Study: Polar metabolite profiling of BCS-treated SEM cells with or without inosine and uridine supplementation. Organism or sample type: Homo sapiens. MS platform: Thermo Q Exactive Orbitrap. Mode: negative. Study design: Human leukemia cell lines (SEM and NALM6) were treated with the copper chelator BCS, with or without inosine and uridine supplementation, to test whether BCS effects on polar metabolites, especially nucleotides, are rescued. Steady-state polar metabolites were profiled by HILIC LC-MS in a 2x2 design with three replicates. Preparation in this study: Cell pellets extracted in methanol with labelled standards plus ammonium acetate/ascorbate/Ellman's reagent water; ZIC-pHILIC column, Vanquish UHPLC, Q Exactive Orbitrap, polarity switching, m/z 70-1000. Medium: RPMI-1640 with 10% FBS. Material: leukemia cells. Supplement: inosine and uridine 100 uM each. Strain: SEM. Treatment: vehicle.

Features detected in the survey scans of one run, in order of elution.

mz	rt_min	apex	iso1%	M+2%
134.049	10.23	3.8e5	-	-
71.014	10.23	3.2e5	-	-
757.968	10.23	2.1e5	-	-
422.976	10.23	2.1e5	-	-
381.068	10.23	1.9e5	-	-
135.051	10.23	1.5e5	-	-
307.035	10.23	1.0e5	-	-
78.959	10.25	3.5e5	-	-
281.051	10.25	1.3e5	-	-
557.081	10.25	1.2e5	-	-
545.968	10.27	3.0e5	-	-
422.789	10.27	2.5e5	-	-
135.048	10.27	1.8e5	-	-
189.022	10.27	1.4e5	-	-
170.011	10.27	1.3e5	-	-
112.014	10.27	1.3e5	-	-
351.022	10.27	9.9e4	-	-
380.064	10.29	1.3e6	-	-
507.993	10.29	3.6e5	-	-
587.979	10.29	1.8e5	-	-
248.973	10.29	1.6e5	-	-
174.014	10.29	1.4e5	-	-
154.982	10.29	1.2e5	-	-
758.967	10.29	8.8e4	-	-
309.046	10.31	9.0e5	-	-
134.049	10.31	4.2e5	-	-
423.250	10.31	2.8e5	-	-
188.983	10.31	1.9e5	-	-
549.939	10.31	1.2e5	-	-
227.202	10.31	1.1e5	-	-
131.036	10.31	1.0e5	-	-
426.021	10.33	9.8e5	15	-
87.009	10.33	8.2e5	-	-
263.976	10.33	7.6e5	-	-
135.074	10.33	5.6e5	-	-
155.000	10.33	4.2e5	-	-
483.043	10.33	2.3e5	-	-
367.974	10.33	1.5e5	-	-
243.015	10.33	1.1e5	-	-
207.096	10.33	1.1e5	-	-
182.060	10.33	1.0e5	-	-
82.030	10.33	8.7e4	-	-
267.036	10.35	2.8e5	-	-
190.037	10.35	1.3e5	-	-
317.015	10.35	1.0e5	-	-
153.021	10.35	9.0e4	-	-
378.036	10.37	1.1e6	-	-
362.041	10.37	9.5e5	-	-
346.056	10.37	1.3e5	-	-
519.190	10.37	1.1e5	-	-
171.104	10.37	1.1e5	-	-
309.992	10.37	1.0e5	-	-
96.985	10.37	6.6e4	-	-
380.036	10.39	6.1e5	-	-
241.012	10.39	3.1e5	-	-
422.785	10.39	2.1e5	-	-
164.029	10.39	1.5e5	-	-
453.993	10.39	1.1e5	-	-
480.982	10.39	1.1e5	-	-
143.073	10.39	9.2e4	-	-
291.036	10.39	8.3e4	-	-
365.044	10.41	1.1e5	-	-
101.061	10.41	9.9e4	-	-
115.078	10.41	8.7e4	-	-
363.068	10.41	8.6e4	-	-
482.046	10.41	8.5e4	-	-
114.057	10.41	7.4e4	-	-
221.031	10.41	7.2e4	-	-
181.993	10.41	6.9e4	-	-
422.799	10.43	1.4e5	-	-
379.008	10.43	8.3e4	-	-
259.978	10.43	8.1e4	-	-
276.988	10.43	8.0e4	-	-
329.052	10.43	4.9e4	-	-
137.036	10.45	1.2e6	-	-
381.037	10.45	1.6e5	-	-
539.069	10.45	1.1e5	-	-
385.008	10.45	6.4e4	-	-
116.008	10.45	6.3e4	-	-
682.999	10.47	8.4e4	-	-
85.004	10.47	7.7e4	-	-
461.073	10.47	7.7e4	-	-
265.020	10.47	6.3e4	-	-
156.031	10.47	6.2e4	-	-
92.027	10.47	6.2e4	-	-
465.089	10.49	1.1e5	-	-
389.017	10.49	9.4e4	-	-
321.027	10.51	1.1e5	-	-
445.004	10.51	9.0e4	-	-
598.103	10.51	7.7e4	-	-
423.111	10.51	7.2e4	-	-
181.015	10.51	6.7e4	-	-
555.065	10.51	6.7e4	-	-
87.009	10.53	6.8e5	-	-
423.252	10.53	1.9e5	-	-
263.041	10.53	1.5e5	-	-
297.883	10.53	1.4e5	-	-
349.022	10.53	1.3e5	-	-
112.005	10.53	1.2e5	-	-
467.048	10.53	1.1e5	-	-
